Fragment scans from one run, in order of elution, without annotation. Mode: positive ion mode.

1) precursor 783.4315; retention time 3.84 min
Ion m/z: 344.1838, 583.3203, 169.1317, 584.3403, 227.1044, 455.2752, 584.3115, 390.1908, 228.1383, 593.2907, 199.1113, 383.1536, 682.4102, 693.1426, 136.0714, 674.6275, 367.2883, 181.0822, 342.1802, 752.4695, 227.1806, 636.9740, 318.6891, 647.8785, 707.3934, 746.4138, 325.1954, 345.7163, 362.1964, 456.2746, 624.3489, 314.1820, 415.7235, 649.8660, 198.1313, 441.2374
Height: 1000, 429, 208, 186, 175, 168, 168, 163, 159, 147, 140, 135, 135, 116, 114, 112, 110, 100, 98, 96, 95, 95, 93, 91, 91, 91, 89, 89, 89, 89, 89, 88, 88, 88, 86, 86

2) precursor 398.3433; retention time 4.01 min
Ion m/z: 398.3427, 119.9638, 98.1128, 248.1441, 232.8960, 193.0943, 177.9047, 164.9162, 327.9978, 375.2029, 149.0107, 125.0920, 188.9212, 217.9192, 211.9852, 319.0888, 230.9337, 113.0016, 322.8843, 312.9683, 304.9299, 336.0972, 107.9679, 312.2369, 299.1149, 364.9348
Height: 1000, 136, 124, 122, 116, 114, 102, 100, 96, 96, 94, 92, 82, 80, 76, 76, 74, 72, 72, 70, 56, 54, 52, 52, 50, 40

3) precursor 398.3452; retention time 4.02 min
Ion m/z: 188.9191, 98.0948, 137.1062, 177.9848, 362.1673, 103.9536, 364.9481, 74.9751, 338.8412, 136.9199, 240.8831, 212.0247, 271.0068, 299.9627, 346.8522, 190.0399, 130.9989, 279.1458, 289.9491, 395.9692, 336.9835, 229.9794, 233.0672, 273.9968, 380.0408, 396.3165, 271.9680, 336.8077, 245.9386, 208.0606, 222.8709, 244.1208, 339.7828, 249.9550, 271.1235, 339.2723
Height: 1000, 743, 683, 664, 654, 574, 565, 505, 475, 465, 465, 426, 416, 406, 406, 396, 337, 337, 337, 337, 327, 317, 317, 317, 317, 317, 307, 307, 287, 277, 277, 277, 267, 258, 258, 258

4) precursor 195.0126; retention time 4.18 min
Ion m/z: 135.0438, 107.0483, 154.0741, 136.0469, 145.8976, 149.0139, 81.0698, 91.0584, 112.9275, 95.0470, 108.0455, 136.9577, 169.1300, 111.9457, 102.9702, 131.0020, 141.1421, 154.9383, 140.0323, 123.0680, 82.9480, 168.8650, 84.9593
Height: 1000, 963, 116, 109, 91, 86, 81, 77, 74, 72, 67, 66, 66, 64, 62, 62, 61, 61, 57, 55, 49, 39, 37

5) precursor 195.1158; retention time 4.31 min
Ion m/z: 135.0433, 107.0475, 136.9299, 151.9727, 136.0443, 98.0598, 131.0529, 180.1029, 162.0767, 124.1129, 195.1156, 177.9157, 98.9849, 97.9881, 150.8715, 123.0920, 154.9566
Height: 1000, 567, 133, 133, 107, 104, 78, 71, 67, 64, 61, 57, 52, 51, 51, 46, 43

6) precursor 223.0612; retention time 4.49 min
Ion m/z: 207.0341, 149.0101, 167.0256, 140.9665, 112.9953, 209.0276, 117.0193, 98.9739, 176.9415, 133.9668, 208.0314, 214.9845, 156.9702, 146.0718, 138.9626, 209.0122, 191.0029, 131.0021, 171.0317, 117.9789, 136.0470, 102.0907, 179.1060, 210.0126, 219.0900, 81.0431
Height: 1000, 461, 385, 378, 371, 357, 336, 322, 301, 294, 294, 294, 287, 280, 266, 266, 259, 252, 252, 245, 245, 238, 238, 238, 231, 140

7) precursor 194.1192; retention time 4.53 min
Ion m/z: 135.0437, 107.0490, 108.0527, 84.9590, 116.0027, 130.9979, 163.0348, 99.0035, 118.9292, 149.1061, 98.0610, 149.0130, 151.0343, 122.0186, 105.0693, 116.9972, 154.9638, 186.0280, 148.0834, 178.9402, 80.9911, 141.0243, 168.8611
Height: 1000, 647, 175, 154, 113, 111, 108, 100, 85, 79, 74, 74, 74, 72, 62, 62, 56, 54, 48, 44, 39, 39, 38

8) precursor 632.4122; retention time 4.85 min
Ion m/z: 355.2632, 356.2672, 465.2531, 373.2739, 447.2421, 466.2554, 483.2648, 431.2744, 374.2751, 448.2496, 337.2510, 357.2651, 245.1543, 432.2799, 484.2646, 419.2653, 429.2360
Height: 1000, 279, 254, 222, 144, 90, 75, 70, 64, 56, 45, 41, 34, 31, 23, 21, 20

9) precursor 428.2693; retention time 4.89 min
Ion m/z: 355.2636, 356.2659, 411.2174, 245.1542, 373.2776, 337.2505, 213.1634, 199.1479, 209.1342, 357.2692, 161.1322, 227.1811
Height: 1000, 296, 89, 75, 67, 46, 44, 43, 35, 30, 30, 21

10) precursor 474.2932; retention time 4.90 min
Ion m/z: 431.2755, 355.2620, 465.2523, 447.2402, 356.2642, 432.2845, 448.2418, 466.2580, 373.2729, 449.2711, 319.2359, 355.2202, 417.2408, 221.1564, 450.2895, 419.2560, 429.2279, 418.2444, 467.2547, 274.1862, 436.2633, 337.2595, 435.2476, 408.0616, 377.2305, 241.1930, 83.0887, 131.0843, 80.0597, 431.7896, 364.2167, 456.7510, 185.1641, 401.2583, 141.0956, 229.1868
Height: 1000, 990, 683, 409, 342, 271, 197, 183, 97, 95, 87, 68, 67, 66, 65, 60, 58, 48, 47, 46, 46, 45, 44, 42, 41, 40, 39, 39, 39, 36, 36, 36, 35, 32, 31, 31

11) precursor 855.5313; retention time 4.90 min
Ion m/z: 855.5298, 465.2559, 447.2437, 448.2567, 431.2819, 483.2648, 466.2554, 651.8809, 454.2617, 850.9254, 691.2996, 731.8753, 447.4460, 561.8235, 383.1927, 471.2723, 668.8986, 237.1376, 467.2552, 230.0786, 243.1295, 450.2906, 242.1160, 468.3690, 565.6799, 747.3431, 752.1188, 378.9741, 390.2273, 444.2242, 778.8160, 245.0747, 480.7765, 453.2492, 460.8724, 771.4564
Height: 1000, 402, 271, 224, 178, 143, 119, 108, 106, 74, 62, 62, 61, 61, 59, 58, 58, 56, 56, 53, 53, 53, 52, 52, 51, 51, 51, 50, 50, 49, 49, 47, 47, 46, 46, 46

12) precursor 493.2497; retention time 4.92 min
Ion m/z: 447.2419, 465.2483, 429.2318, 448.2439, 431.2792, 466.2563, 483.2636, 411.2158, 430.2285, 484.2614, 417.2412, 467.2633, 438.2476, 80.9471, 433.2856, 393.2065, 355.2665, 433.0947, 159.1198, 485.2714, 470.2547, 447.2986, 79.0533, 310.8600, 127.1140, 341.1078, 302.9052, 227.1819, 402.7014, 431.2282, 451.2461, 265.1337, 299.1273, 136.9295, 388.0495, 487.2197
Height: 1000, 801, 353, 352, 332, 314, 268, 165, 162, 136, 133, 123, 122, 96, 89, 84, 72, 72, 66, 66, 63, 62, 61, 59, 57, 57, 55, 53, 53, 51, 50, 48, 48, 47, 47, 47

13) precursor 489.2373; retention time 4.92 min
Ion m/z: 465.2495, 447.2441, 453.2582, 431.2728, 429.2306, 483.2657, 433.2332, 82.9443, 454.2685, 434.2469, 80.9485, 147.1148, 243.1304, 432.2762, 448.2381, 377.2356, 297.1073, 228.1407, 429.6653, 438.2394, 213.0004, 319.2416, 344.0899, 447.7309, 454.2190, 466.2801, 223.0762, 291.0763, 431.2211, 189.0591, 255.2063, 393.2122, 411.2166, 247.1730, 435.2293, 355.1646
Height: 1000, 769, 550, 394, 344, 267, 240, 204, 170, 161, 156, 156, 127, 118, 118, 113, 106, 104, 104, 104, 100, 100, 100, 100, 93, 93, 88, 86, 86, 81, 81, 81, 81, 79, 79, 77

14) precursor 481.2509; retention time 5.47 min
Ion m/z: 435.2474, 234.0665, 437.2572, 429.2406, 131.0026, 425.0455, 145.0074, 384.0272, 326.8520, 366.9985, 397.2382, 436.2257, 438.2634, 422.9002, 469.2450, 378.9795, 158.9660, 387.1589, 471.1833
Height: 1000, 141, 137, 108, 98, 93, 87, 87, 80, 76, 72, 72, 72, 67, 67, 63, 61, 54, 52

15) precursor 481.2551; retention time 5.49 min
Ion m/z: 435.2464, 436.2528, 413.6682, 213.1770, 168.9867, 366.8424, 374.8837, 197.9299, 230.9003, 192.8780, 268.9805, 334.9139, 220.9361, 344.9825, 366.9840, 225.0630, 330.9179, 374.0190, 351.1752, 379.8540
Height: 1000, 498, 111, 109, 104, 99, 89, 84, 79, 77, 77, 72, 69, 69, 69, 67, 64, 64, 62, 54

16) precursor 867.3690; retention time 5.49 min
Ion m/z: 453.1674, 454.1619, 455.1630, 680.9053, 465.2222, 283.9218, 546.8237, 230.9599, 670.9941, 756.9525, 220.9219, 523.2177, 548.9919, 209.0421, 845.3369, 201.1381, 716.6683, 239.9661, 467.1674, 606.7898, 642.8221, 698.8301, 210.9063, 235.0069, 401.1815, 571.2234, 622.4380, 242.1145, 670.8218, 107.0862, 356.9328, 419.2492, 556.8231, 720.8302, 481.1641, 614.1373
Height: 1000, 218, 115, 103, 83, 71, 69, 66, 61, 61, 60, 60, 60, 55, 55, 54, 54, 52, 52, 52, 52, 52, 51, 51, 51, 51, 49, 48, 48, 46, 46, 46, 45, 43, 41, 41

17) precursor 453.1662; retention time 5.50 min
Ion m/z: 413.2661, 453.1685, 120.9877, 340.8697, 414.2732, 380.0399, 198.9896, 248.9089, 252.8867, 98.9866, 417.2626, 213.1657, 300.9768, 413.2111, 259.9822, 272.9354, 344.0231, 350.8871, 278.8571, 310.2791, 250.9390, 188.9175, 267.0209, 391.2050, 358.9958, 276.0041, 448.2892, 283.0728, 255.0203
Height: 1000, 332, 168, 146, 146, 129, 111, 104, 104, 102, 102, 97, 94, 94, 92, 92, 92, 87, 84, 84, 79, 74, 74, 74, 69, 62, 57, 54, 52

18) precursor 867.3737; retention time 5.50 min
Ion m/z: 453.1683, 459.2273, 454.1627, 778.7980, 224.1134, 574.2474, 599.7571, 112.0725, 436.2595, 551.8920, 658.7726, 714.5602, 777.3520, 230.9789, 532.6759, 440.8307, 128.9577, 190.9389, 226.9522, 456.1795, 583.8430, 608.1118, 692.3328, 732.3778, 242.1140, 399.1894, 754.3864, 438.2806, 674.3719, 380.9272, 480.2113, 643.7324, 738.1655, 206.9674, 455.1650, 688.8624
Height: 1000, 126, 113, 113, 106, 104, 100, 91, 78, 74, 74, 74, 74, 72, 70, 69, 67, 67, 67, 67, 67, 67, 67, 67, 65, 65, 65, 63, 63, 61, 61, 61, 61, 59, 59, 59

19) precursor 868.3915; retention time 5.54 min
Ion m/z: 453.1634, 454.1734, 226.9586, 768.8630, 598.9328, 438.8773, 474.1813, 138.0547, 248.8810, 252.1370, 324.8892, 346.9689, 206.9238, 212.1458, 481.2039, 143.9376, 567.6713, 389.0595, 805.1178, 125.0706, 189.0146, 372.9280, 530.8996, 550.1683, 259.0433, 262.9257, 438.1968, 488.3874, 598.8224, 622.9835, 641.6730, 235.0992, 342.8226, 453.2517, 212.1022, 372.8871
Height: 1000, 259, 167, 160, 155, 123, 121, 118, 118, 118, 118, 118, 116, 113, 113, 106, 103, 101, 101, 99, 99, 96, 94, 94, 86, 86, 86, 86, 86, 86, 86, 84, 84, 84, 81, 81

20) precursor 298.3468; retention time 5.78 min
Ion m/z: 298.3428, 186.2210, 206.9084, 221.0146, 107.0877, 116.9879, 102.1301, 143.9436, 250.9332, 82.0713, 232.9298, 158.9263, 214.9173, 240.1518, 241.2146, 205.0535, 209.9986, 214.2505
Height: 1000, 702, 147, 101, 89, 83, 70, 70, 70, 68, 68, 66, 64, 62, 62, 60, 60, 54

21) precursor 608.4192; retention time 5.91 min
Ion m/z: 357.2785, 358.2819, 449.2568, 431.2462, 467.2658, 412.2747, 339.2679, 359.2853, 468.2738, 450.2592, 394.2612, 195.1385, 403.2657, 275.1991, 599.4127, 247.1696, 243.2090, 321.2544, 403.7731, 432.2537
Height: 1000, 281, 192, 116, 98, 53, 46, 44, 44, 43, 31, 27, 25, 24, 23, 22, 21, 21, 20, 20

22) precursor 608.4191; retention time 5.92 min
Ion m/z: 357.2783, 358.2832, 449.2584, 431.2467, 467.2698, 450.2620, 339.2681, 432.2515, 468.2750, 359.2843, 413.2303, 608.4211, 403.2681, 149.1313, 321.2558, 195.1368, 221.1564, 243.2118, 412.2750, 261.1862, 421.2845, 235.1692
Height: 1000, 291, 282, 257, 179, 72, 53, 51, 45, 33, 32, 31, 29, 27, 26, 25, 24, 23, 22, 21, 21, 20

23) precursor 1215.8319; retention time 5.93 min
Ion m/z: 823.5390, 824.5421, 825.5451, 829.5567, 437.2633, 431.2547, 830.5605, 826.5489, 827.5405
Height: 1000, 459, 160, 132, 78, 59, 37, 30, 21

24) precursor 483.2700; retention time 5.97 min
Ion m/z: 437.2636, 438.2654, 439.2674, 455.2669, 435.2480, 423.3530, 422.2413, 436.2529, 225.1390, 399.2161, 437.1860, 442.8120, 478.2903, 456.2517, 209.0588, 419.2500
Height: 1000, 225, 111, 79, 51, 26, 25, 25, 24, 24, 24, 22, 21, 21, 20, 20

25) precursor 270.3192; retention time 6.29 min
Ion m/z: 270.3159, 95.0875, 186.2239, 105.0704, 227.1393, 199.0772, 242.1007, 184.2098, 212.1411, 85.1019, 226.8643, 229.9334, 255.1774, 263.1017, 187.2186
Height: 1000, 171, 134, 84, 84, 78, 78, 73, 66, 59, 59, 59, 59, 54, 51

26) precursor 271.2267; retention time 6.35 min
Ion m/z: 186.2196, 91.0511, 112.9595, 117.0760, 141.0750, 187.2223, 164.9375, 142.9614, 189.1023, 200.1392, 102.1266, 268.0820, 230.1421
Height: 1000, 833, 654, 607, 607, 524, 476, 464, 428, 416, 405, 333, 309

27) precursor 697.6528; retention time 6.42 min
Ion m/z: 360.3289, 361.3271, 226.9518, 90.9798, 158.9636, 184.0831, 695.9730, 297.2414, 184.8882, 216.9215, 357.1848, 446.7966, 128.9521, 430.9195, 107.0430, 362.8949, 325.8067, 569.5161, 471.2285, 562.8571, 353.3073, 473.0591, 655.8575, 365.2342, 426.8198, 310.8483, 378.9114, 696.1312, 587.1981
Height: 1000, 388, 288, 188, 178, 105, 105, 102, 98, 95, 95, 93, 90, 88, 81, 81, 78, 78, 76, 73, 71, 71, 71, 68, 68, 61, 59, 54, 49

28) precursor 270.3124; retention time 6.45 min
Ion m/z: 270.3162, 186.2231, 187.2277, 132.9880, 241.1234, 133.0257, 188.1223, 256.0434, 100.0752
Height: 1000, 337, 79, 75, 66, 50, 48, 44, 43

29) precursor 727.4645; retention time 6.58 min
Ion m/z: 727.4597, 685.4299, 388.8486, 488.3080, 200.9534, 226.9515, 289.0262, 362.8260, 216.9218, 133.0846, 317.1998, 384.8613, 475.0590, 586.8655, 258.9029, 251.0087, 723.4379, 320.8620, 353.1739, 455.0223, 459.2318, 394.8861, 686.4657, 377.2537, 386.9239, 458.8498, 723.3324, 295.1488, 456.8587, 725.1127, 589.0172
Height: 1000, 104, 97, 97, 89, 86, 86, 86, 81, 78, 75, 75, 67, 62, 61, 59, 59, 56, 56, 53, 53, 51, 48, 46, 43, 43, 43, 40, 40, 37, 35

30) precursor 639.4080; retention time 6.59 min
Ion m/z: 639.4070, 175.0345, 501.3058, 242.9447, 283.2544, 200.9583, 226.8726, 386.7711, 230.8991, 515.1124, 404.2186, 624.7138, 310.9276, 184.8862, 240.8511, 262.8624, 554.2910, 226.9505, 374.9094, 541.8099, 636.3531, 267.1189, 437.1244, 593.1827, 600.1661, 237.1160, 579.3253, 580.7611, 425.2237, 346.9007, 636.4474, 305.2434, 488.7808
Height: 1000, 124, 57, 51, 51, 48, 47, 46, 44, 43, 42, 40, 39, 38, 38, 37, 37, 35, 35, 34, 33, 31, 31, 31, 31, 30, 28, 28, 27, 26, 24, 22, 22

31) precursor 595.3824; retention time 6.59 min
Ion m/z: 595.3831, 260.8677, 321.1291, 88.0753, 592.3706, 95.0854, 200.9510, 592.3977, 218.0833, 337.2285, 253.8814, 523.2890, 184.8928, 321.8600, 90.9754, 227.9539, 275.0092, 229.1536, 472.2852, 481.0539, 118.9705, 428.8040, 493.2640, 592.5717, 367.1612, 550.3340, 550.4260, 157.1201, 121.0245, 546.4095
Height: 1000, 70, 69, 66, 62, 58, 57, 57, 50, 49, 47, 47, 44, 44, 40, 40, 39, 38, 38, 38, 37, 37, 37, 36, 31, 30, 28, 27, 25, 24

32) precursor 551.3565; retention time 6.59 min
Ion m/z: 551.3553, 437.2620, 345.2383, 90.9763, 280.9895, 200.9525, 298.3609, 438.2672, 259.1160, 346.7933, 141.0512, 236.8831, 382.2959, 205.1533, 80.9465, 83.0598, 429.2643, 390.7846, 549.2921, 367.1839, 225.0427, 489.2660, 547.7357, 184.8951, 377.1335, 465.2498, 542.8072
Height: 1000, 182, 121, 117, 88, 86, 85, 72, 70, 65, 61, 61, 61, 59, 58, 58, 58, 56, 56, 54, 52, 50, 50, 49, 49, 41, 40

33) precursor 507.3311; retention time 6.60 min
Ion m/z: 507.3245, 156.9527, 381.2011, 400.0781, 306.8390, 393.2137, 170.0834, 167.0518, 233.0856, 474.2957, 287.1401, 409.0882, 437.1880, 405.0054, 505.2979, 200.9523, 459.2719, 362.8394, 236.1402, 411.0940, 346.7797
Height: 1000, 104, 93, 91, 89, 81, 79, 77, 72, 72, 70, 70, 64, 60, 58, 56, 56, 52, 50, 43, 41

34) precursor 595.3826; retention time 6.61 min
Ion m/z: 595.3826, 252.8745, 320.8678, 523.2463, 90.9754, 158.9649, 199.0966, 284.9022, 200.9534, 313.2795, 465.2290, 283.2579, 580.8120, 242.8403, 265.9302, 360.0259, 233.9142, 420.9990, 575.1591, 592.5794, 589.8251, 132.9883, 458.3541, 239.0939, 270.8882, 184.8710, 293.2354, 284.2565, 509.2507, 121.0296, 272.1529, 224.8791, 309.0913, 311.2977, 372.0231, 281.2473
Height: 1000, 98, 81, 60, 51, 51, 47, 47, 44, 44, 44, 43, 42, 40, 39, 39, 39, 38, 38, 38, 37, 36, 34, 33, 33, 32, 32, 31, 31, 29, 25, 24, 21, 21, 21, 20

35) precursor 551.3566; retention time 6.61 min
Ion m/z: 551.3560, 346.2379, 437.2435, 465.2435, 298.3620, 417.2021, 345.2334, 122.0255, 466.2669, 508.3251, 184.8813, 549.3242, 91.0512, 219.0009, 174.9502, 224.9784, 511.1507, 233.1126, 491.7680, 411.9754, 536.3943, 200.9543, 546.1266, 543.1549, 545.8837
Height: 1000, 90, 78, 77, 75, 57, 52, 50, 49, 49, 45, 45, 44, 44, 43, 43, 40, 39, 34, 33, 33, 30, 30, 26, 25

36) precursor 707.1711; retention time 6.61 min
Ion m/z: 707.1728, 226.9487, 300.9290, 200.9513, 676.9454, 414.7781, 453.9546, 421.3327, 705.4077, 174.9527, 190.9284, 227.9539, 391.0753, 412.0057, 319.1581, 391.9118, 437.2498, 326.9469, 437.1029, 363.0140, 474.7315, 345.1066, 488.7196, 565.5535, 291.2267, 378.9169, 504.8802, 505.2345, 164.9200, 270.9464, 256.1457, 588.3388, 310.9254, 427.3015, 669.9757, 431.8333
Height: 1000, 346, 203, 192, 138, 128, 123, 120, 120, 110, 105, 105, 105, 105, 103, 95, 95, 92, 92, 85, 85, 82, 82, 82, 79, 79, 79, 79, 74, 74, 72, 72, 69, 67, 67, 62

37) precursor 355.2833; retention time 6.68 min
Ion m/z: 355.2815, 101.0431, 80.9991, 83.0890, 121.1015, 316.2734, 191.1819, 300.0142, 117.0383, 165.1236, 273.2289, 331.2364, 75.0259, 135.1140, 254.2517, 353.2453, 270.9783, 105.0698, 109.1022, 203.1423, 269.1862, 353.2098, 147.1184, 149.0253, 239.1788, 202.9027, 328.0531
Height: 1000, 146, 125, 113, 87, 87, 84, 84, 82, 77, 73, 73, 66, 66, 66, 66, 63, 59, 59, 59, 59, 59, 57, 54, 47, 45, 44

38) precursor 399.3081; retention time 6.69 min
Ion m/z: 399.3116, 128.9597, 207.0498, 141.0214, 397.2920, 190.8978, 200.9497, 343.1579, 154.9701, 394.3049, 363.2164, 321.2502
Height: 1000, 196, 115, 110, 107, 97, 89, 89, 84, 84, 81, 71

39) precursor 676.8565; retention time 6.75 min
Ion m/z: 200.9517, 336.9244, 350.2500, 213.0335, 149.0574, 346.7807, 230.2468, 148.1174, 103.0528, 128.9527, 372.9843, 305.2430, 368.3260, 651.9849, 187.0008, 200.9202, 521.2726, 470.3026, 158.9657, 273.0934, 276.9329, 216.9054, 340.2009, 512.1033, 407.1648, 288.0331, 412.8997, 417.2935, 362.9293, 344.7887, 218.9183, 302.2152, 404.9118, 405.9149
Height: 1000, 398, 129, 121, 116, 111, 109, 106, 99, 99, 99, 89, 89, 89, 87, 87, 87, 84, 82, 82, 82, 79, 79, 77, 74, 69, 69, 67, 64, 59, 49, 49, 49, 49

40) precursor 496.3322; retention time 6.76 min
Ion m/z: 226.9507, 158.9630, 496.3337, 90.9762, 83.0587, 311.0009, 428.3051, 429.0220, 226.8777, 319.1095, 144.0867, 437.2118, 137.0974, 300.0320, 359.8125, 196.0634, 494.2294, 132.9848, 169.1588, 253.0954, 277.9978, 319.1456, 386.0259, 487.3177, 493.3045, 355.2133, 473.2696, 246.0395, 173.1156, 185.8863, 123.1173, 455.9764, 479.1974, 445.2816, 382.3333, 480.3975
Height: 1000, 912, 620, 356, 135, 120, 116, 109, 105, 105, 101, 101, 94, 94, 92, 90, 90, 88, 88, 79, 77, 73, 71, 69, 69, 67, 67, 64, 62, 62, 60, 60, 58, 56, 54, 54

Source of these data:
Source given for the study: multiple bacteria species
MS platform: maXis
Study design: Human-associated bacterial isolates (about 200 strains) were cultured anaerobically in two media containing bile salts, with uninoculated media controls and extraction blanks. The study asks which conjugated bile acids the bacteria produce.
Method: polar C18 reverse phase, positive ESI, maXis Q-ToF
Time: 72 h anaerobic incubation
Strain: Collinsella sp. 4_8_47FAA
Extract: methanol
Material: bacterial culture
Medium: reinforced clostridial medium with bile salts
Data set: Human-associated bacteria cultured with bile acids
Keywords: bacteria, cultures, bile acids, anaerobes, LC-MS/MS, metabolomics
